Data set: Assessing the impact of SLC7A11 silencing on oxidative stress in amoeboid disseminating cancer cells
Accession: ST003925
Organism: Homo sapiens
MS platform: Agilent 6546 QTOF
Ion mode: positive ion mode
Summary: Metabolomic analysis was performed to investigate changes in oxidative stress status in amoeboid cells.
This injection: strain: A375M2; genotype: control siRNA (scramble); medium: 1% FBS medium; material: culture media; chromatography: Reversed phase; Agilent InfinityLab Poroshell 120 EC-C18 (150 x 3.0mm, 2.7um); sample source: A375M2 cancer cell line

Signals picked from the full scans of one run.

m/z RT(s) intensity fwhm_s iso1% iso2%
214.917 42 1.9e5 30 - -
376.891 54 6.9e4 24 - -
176.970 68 6.9e5 35 1 2
374.910 68 7.7e4 49 - -
352.933 70 1.2e5 32 4 5
158.960 71 6.8e5 45 - -
566.842 75 1.2e5 69 - -
550.874 76 5.7e4 47 - -
140.949 78 8.7e4 50 3 -
198.952 82 2.0e5 67 - -
374.914 102 5.5e4 24 - -
374.903 103 6.0e4 50 - -
390.880 109 1.9e5 110 4 -
196.906 160 2.1e5 73 - -
428.827 160 6.0e4 47 - -
118.920 161 2.1e5 9 - -
116.940 161 7.7e4 8 - -
298.869 162 1.2e5 11 - -
102.925 162 7.4e4 7 - -
252.863 162 4.9e4 7 - -
282.891 163 5.6e4 14 19 18
214.916 167 6.5e5 11 4 2
344.873 167 7.2e4 10 7 -
198.939 168 3.0e5 11 18 17
140.916 168 1.9e5 12 2 2
458.853 168 5.8e4 9 22 21
182.961 169 1.1e5 11 - -
221.123 169 6.0e4 11 9 -
263.145 170 1.7e5 12 12 2
425.196 171 5.1e4 21 17 -
600.280 173 6.2e4 9 26 -
220.873 174 5.6e4 4 - -
164.919 177 7.8e4 5 - -
600.280 179 1.8e5 4 28 7
582.270 179 7.3e4 6 29 -
263.145 179 6.0e4 4 - -
191.076 180 2.9e5 4 8 -
427.149 180 5.9e4 4 - -
191.039 190 5.8e4 4 5 -
203.051 196 4.0e5 13 7 2
383.114 196 5.8e4 11 17 5
104.106 197 2.0e5 8 7 1
365.103 200 1.0e5 8 16 6
122.071 201 4.1e5 6 7 -
144.047 201 1.4e5 6 8 5
118.086 201 1.0e5 14 8 -
114.065 204 1.3e5 6 5 -
452.078 205 8.2e4 5 17 11
430.096 205 7.1e4 5 14 10
527.155 206 8.0e4 5 23 6
132.076 206 7.6e4 6 7 -
203.149 208 9.5e4 6 14 -
146.117 208 8.7e4 5 10 -
116.070 208 5.3e4 6 5 -
141.065 209 6.4e4 4 8 -
144.101 210 1.0e5 4 - -
110.071 211 6.7e4 4 - -
291.067 211 5.2e4 4 11 -
366.084 211 5.2e4 3 - -
272.159 212 3.0e5 12 - -
362.194 212 1.5e5 4 - -
569.181 212 1.1e5 4 22 -
490.121 212 1.0e5 7 15 11
130.085 212 7.5e4 6 9 -
182.051 212 5.8e4 8 - -
619.164 216 1.3e6 9 22 11
209.127 216 4.6e5 10 13 -
601.153 216 8.9e4 9 26 14
1237.319 216 7.7e4 7 54 29
618.162 216 6.7e4 9 - -
152.070 218 3.7e5 7 12 1
134.059 218 3.2e5 7 10 -
124.075 218 1.5e5 7 12 -
641.145 219 5.7e5 8 21 11
657.113 219 6.2e4 8 24 17
663.127 221 1.3e5 9 23 15
685.108 221 8.4e4 8 23 13
300.165 224 4.0e5 9 16 2
203.051 228 9.8e4 16 - -
162.049 228 5.3e4 10 11 -
272.159 247 1.1e6 6 13 2
619.163 247 5.1e5 5 20 12
123.055 247 3.3e5 4 7 -
641.145 247 2.1e5 5 25 14
294.141 247 1.1e5 7 15 3
226.154 247 1.1e5 6 16 -
255.132 247 1.0e5 6 12 -
130.085 247 8.0e4 6 9 -
663.126 247 5.9e4 6 22 15
209.127 248 1.1e6 6 12 1
133.031 249 1.0e5 5 8 6
104.052 249 7.8e4 5 8 10
152.070 250 2.2e6 5 9 1
134.059 250 1.3e6 5 8 1
124.075 250 6.4e5 5 8 -
170.080 250 2.2e5 5 9 -
106.064 250 1.3e5 5 - -
314.206 250 1.3e5 6 17 3
123.067 250 7.1e4 5 - -
102.054 250 5.8e4 8 5 11
130.049 251 6.4e5 5 6 -
426.079 252 1.7e5 4 19 4
297.038 252 1.6e5 4 14 -
410.102 252 6.9e4 4 34 15
140.001 252 5.8e4 7 - -
300.165 253 9.3e6 8 15 2
195.112 253 1.3e6 8 11 1
241.117 253 3.5e5 8 13 2
130.097 253 2.1e5 8 6 -
283.138 253 1.2e5 8 12 -
237.133 253 8.4e4 8 13 -
174.013 253 8.1e4 4 - -
197.127 253 8.1e4 8 13 -
167.996 253 7.1e4 7 5 -
411.030 253 6.3e4 4 15 -
158.091 253 5.8e4 7 9 -
256.175 253 5.4e4 8 17 -
258.143 253 5.4e4 8 12 -
121.990 253 5.1e4 6 5 -
322.147 254 1.3e5 8 15 2
201.086 254 8.5e4 8 10 -
368.074 254 5.3e4 5 16 -
344.129 254 5.0e4 6 18 -
155.081 255 1.1e6 9 9 9
113.070 255 1.7e5 9 7 9
126.054 256 7.5e5 8 7 1
245.049 256 8.0e4 9 12 -
158.960 276 5.7e4 30 - -
185.091 281 3.2e5 25 11 2
253.078 284 8.4e4 22 13 2
231.096 287 5.7e4 22 - -
195.112 288 6.0e4 6 - -
204.062 289 7.1e4 16 14 -
137.059 289 7.0e4 23 - -
150.054 289 6.2e4 4 8 -
136.075 290 2.2e6 22 9 1
123.043 290 1.3e6 24 9 1
119.048 290 7.5e5 21 9 -
165.054 290 4.5e5 23 12 1
182.080 290 3.2e5 25 12 1
147.043 290 2.4e5 24 14 -
121.064 290 1.6e5 23 11 -
107.048 290 1.3e5 21 - -
105.044 290 1.3e5 21 7 -
118.064 290 1.0e5 24 - -
103.053 290 8.8e4 24 - -
395.990 290 5.5e4 22 - -
109.064 291 8.0e4 24 11 -
272.159 292 1.1e6 7 14 2
209.127 292 9.5e5 7 12 1
255.132 292 1.1e5 7 16 -
226.153 292 8.6e4 8 14 -
133.031 298 5.8e4 8 7 6
150.057 299 5.1e4 8 7 7
252.056 301 5.1e5 12 8 5
206.051 301 2.8e5 14 7 6
274.038 302 2.7e5 12 8 6
123.054 302 2.4e5 14 8 -
100.021 302 1.8e5 14 5 6
146.026 302 1.7e5 15 7 5
230.048 302 8.9e4 15 10 7
165.025 303 7.8e4 13 5 6
118.016 303 6.9e4 15 - -
465.966 303 5.0e4 15 11 7
169.096 315 1.4e5 24 11 -
118.920 315 6.1e4 41 - -
214.917 318 1.4e5 49 - -
196.906 318 1.0e5 46 - -
158.960 318 7.0e4 41 - -
171.112 324 5.6e4 55 - -
406.943 326 6.4e4 15 10 5
215.015 326 6.4e4 12 9 -
126.054 336 3.8e5 47 8 1
155.081 336 2.7e5 17 10 10
209.091 348 1.3e6 48 12 -
156.064 348 1.9e5 46 - -
255.096 349 8.4e5 45 13 -
486.032 349 6.7e4 37 - -
130.049 350 4.7e5 42 - -
181.096 351 2.1e5 48 12 -
132.101 352 1.7e5 40 8 -
273.125 352 7.8e4 47 - -
227.101 352 5.4e4 48 - -
110.059 354 6.3e4 49 - -
272.122 355 6.2e5 36 - -
226.117 356 3.0e5 45 14 -
565.219 357 7.2e4 26 - -
316.086 358 8.1e4 33 - -
294.104 361 2.5e6 30 14 2
198.086 361 1.8e5 27 - -
346.010 368 6.8e4 33 11 -
170.080 370 7.8e4 12 12 -
124.075 370 6.3e4 11 9 -
152.070 371 3.4e5 11 10 -
134.059 371 1.5e5 12 11 -
185.091 380 1.3e5 15 9 2
158.960 390 5.5e4 24 - -
118.920 390 5.5e4 24 - -
138.065 391 1.1e5 55 9 -
196.906 391 9.0e4 29 - -
214.917 392 1.4e5 28 2 -
257.111 398 8.0e4 14 14 4
279.093 398 6.2e4 13 15 -
211.106 399 2.1e5 13 14 2
169.096 399 5.9e4 8 11 -
303.104 400 6.4e4 5 15 -
300.165 401 2.4e6 8 15 2
195.111 401 2.9e5 8 12 1
241.117 401 6.7e4 7 12 -
601.152 402 2.8e5 4 22 14
490.121 403 1.3e5 6 14 10
361.079 403 7.3e4 6 9 10
619.163 404 2.1e6 7 21 12
1237.318 404 1.5e5 5 51 30
618.162 404 9.7e4 7 - -
541.127 404 6.5e4 6 23 15
657.110 406 7.0e4 8 24 14
641.144 407 4.0e5 5 21 12
252.056 407 1.5e5 6 9 7
206.051 407 5.7e4 7 - -
281.123 408 2.1e6 14 14 2
235.117 408 1.8e6 12 13 -
109.063 408 1.8e5 12 - -
110.070 408 1.7e5 14 7 -
156.076 408 7.6e4 16 - -
162.065 408 6.8e4 12 8 -
274.038 408 5.1e4 5 - -
346.010 409 6.3e4 19 11 -
301.142 409 5.5e4 8 17 -
136.075 411 8.6e5 5 9 -
123.043 411 5.0e5 5 8 1
119.048 411 2.7e5 5 10 -
165.053 411 1.9e5 5 10 -
182.080 411 1.5e5 5 13 -
147.043 411 9.7e4 5 11 -
121.064 411 6.3e4 5 - -
486.032 414 6.2e4 6 14 -
294.104 415 2.5e6 6 14 2
209.091 415 1.6e6 6 12 -
255.096 415 8.4e5 6 13 -
272.122 415 6.1e5 6 12 2
130.049 415 4.5e5 7 7 1
126.054 415 4.3e5 6 8 -
226.117 415 3.4e5 6 13 2
156.064 415 2.3e5 6 9 -
110.059 415 7.6e4 8 7 -
565.218 415 6.6e4 5 33 7
316.086 416 6.9e4 7 15 -
314.180 417 6.2e4 6 17 -
198.086 418 3.9e5 4 12 -
138.065 418 3.1e5 5 8 -
132.101 418 1.4e5 24 7 -
257.111 418 9.9e4 11 15 3
180.075 418 6.7e4 5 12 -
193.096 418 6.3e4 10 - -
211.106 420 2.7e5 10 12 2
156.075 420 8.9e4 9 9 10
279.093 420 8.4e4 8 15 -
110.070 421 1.7e5 7 7 -
303.104 421 1.2e5 6 17 -
281.123 422 2.2e6 7 15 2
235.117 422 1.8e6 6 13 1
109.063 422 1.7e5 7 - -
162.065 422 7.6e4 7 9 -
206.051 424 2.9e5 6 6 4
100.021 424 1.9e5 6 4 5
146.026 424 1.8e5 6 6 5
295.138 425 1.2e6 6 15 2
249.133 425 4.8e5 5 13 -
252.056 425 2.6e5 6 8 5
274.038 425 1.1e5 6 8 6
165.025 425 7.6e4 6 - -
118.016 425 6.7e4 6 - -
245.112 426 6.2e5 7 11 2
198.952 426 7.5e4 25 - -
267.093 427 7.1e5 7 11 2
218.137 427 3.4e5 6 14 1
227.101 427 2.1e5 22 14 2
289.075 427 5.9e4 7 13 -
159.064 427 5.6e4 6 10 -
295.088 429 7.5e4 7 17 -
300.164 429 5.4e4 7 17 -
195.111 432 3.4e6 15 12 1
241.117 432 7.1e5 15 13 2
197.127 432 6.3e4 5 11 -
328.196 433 3.7e5 7 18 4
299.119 433 1.4e5 6 16 3
615.167 433 7.4e4 6 22 14
694.227 435 1.3e5 6 30 11
199.106 437 1.3e6 6 11 -
181.096 437 7.7e5 6 10 -
100.075 437 3.7e5 6 5 -
171.112 437 1.8e5 6 10 -
183.111 437 7.2e4 6 12 -
459.021 437 6.4e4 23 - -
294.104 438 6.8e4 5 16 -
206.051 439 1.4e5 5 7 5
218.137 439 1.2e5 6 13 -
252.056 439 9.6e4 5 - -
100.021 439 9.2e4 5 6 7
146.026 439 9.2e4 5 7 4
313.080 439 6.0e4 11 - -
263.098 441 1.8e6 17 13 2
195.143 441 1.1e5 12 - -
204.038 441 6.3e4 9 - -
184.041 442 3.1e5 8 9 5
230.046 443 1.7e6 8 10 5
247.073 443 1.0e6 8 11 5
158.026 443 7.0e5 7 - -
126.054 443 4.2e5 19 10 1
113.005 443 2.9e5 7 7 5
202.052 443 2.7e5 9 11 7
269.055 443 1.4e5 10 - -
128.070 443 1.4e5 12 7 -
295.088 443 1.0e5 6 13 -
460.982 443 6.6e4 10 13 8
729.301 444 5.9e4 8 39 10
376.145 445 9.2e5 9 18 3
322.135 445 2.4e5 5 19 2
265.090 445 5.1e4 6 15 -
354.164 446 4.7e5 10 20 3
209.127 447 1.3e5 5 15 -
196.906 447 7.4e4 20 - -
214.916 448 1.1e5 20 - -
265.127 448 8.2e4 6 16 -
160.075 449 5.2e5 6 13 1
328.098 449 1.4e5 7 20 4
804.234 449 7.0e4 8 31 16
257.055 449 6.3e4 5 - -
487.241 450 9.8e5 12 20 4
130.064 450 9.4e4 5 - -
212.036 452 3.7e5 7 - -
329.079 452 1.9e5 6 13 5
186.057 452 6.9e4 11 12 -
300.154 452 6.2e4 11 19 -
307.098 453 2.5e6 9 12 5
201.068 453 1.6e6 9 10 5
290.071 453 7.2e5 9 11 5
613.188 453 8.1e4 5 28 -
306.096 453 6.2e4 6 - -
278.569 454 1.3e5 12 24 -
744.210 455 4.5e6 11 29 13
490.121 455 1.9e5 12 19 12
615.168 455 1.7e5 11 25 14
255.096 455 1.6e5 12 16 3
372.608 455 1.4e5 13 35 -
666.174 455 8.7e4 11 29 15
182.051 455 6.0e4 12 - -
745.265 455 5.9e4 9 47 -
143.080 455 5.5e4 12 10 -
743.208 456 2.3e5 10 - -
209.090 456 2.2e5 12 15 -
130.049 456 2.2e5 12 7 -
361.079 456 1.4e5 12 11 10
1487.410 456 1.2e5 8 70 48
427.089 456 8.7e4 12 16 11
436.139 456 7.9e4 12 19 6
311.092 456 7.4e4 12 14 -
180.035 456 7.0e4 12 - -
248.061 456 6.4e4 12 - -
412.085 456 5.7e4 11 18 14
142.031 456 5.5e4 13 7 -
238.022 456 5.3e4 11 10 10
726.199 457 2.5e5 8 29 15
246.045 457 5.4e4 12 - -
397.206 459 4.6e6 6 21 3
209.127 459 1.3e6 6 12 1
255.132 459 8.5e4 6 14 -
782.156 459 6.7e4 14 34 16
351.200 459 5.1e4 6 27 -
766.190 460 2.3e5 14 29 15
391.581 460 7.4e4 7 31 -
419.187 461 2.5e5 5 23 4
328.098 462 1.6e5 10 - -
195.111 463 2.4e6 9 12 1
555.143 463 3.6e5 4 23 12
241.116 463 3.5e5 8 14 2
196.906 463 7.6e4 6 - -
577.124 463 5.9e4 5 - -
263.098 464 6.8e5 5 12 2
264.143 464 2.1e5 5 17 -
214.916 464 9.7e4 7 - -
118.920 464 5.4e4 6 - -
310.126 464 5.0e4 10 - -
376.127 466 7.1e4 18 - -
329.080 468 2.3e6 8 12 5
307.098 468 1.5e6 7 11 5
201.068 468 9.0e5 9 10 5
290.071 468 5.2e5 7 11 5
158.026 468 3.0e5 8 8 6
212.036 468 2.2e5 9 12 6
118.064 468 1.3e5 12 - -
113.004 468 1.0e5 8 7 -
345.051 468 7.7e4 8 14 13
351.061 468 7.2e4 8 12 6
635.169 468 6.9e4 6 27 15
613.188 468 6.4e4 7 24 14
328.078 468 6.2e4 8 - -
108.051 468 5.7e4 12 - -
289.087 468 5.4e4 7 - -
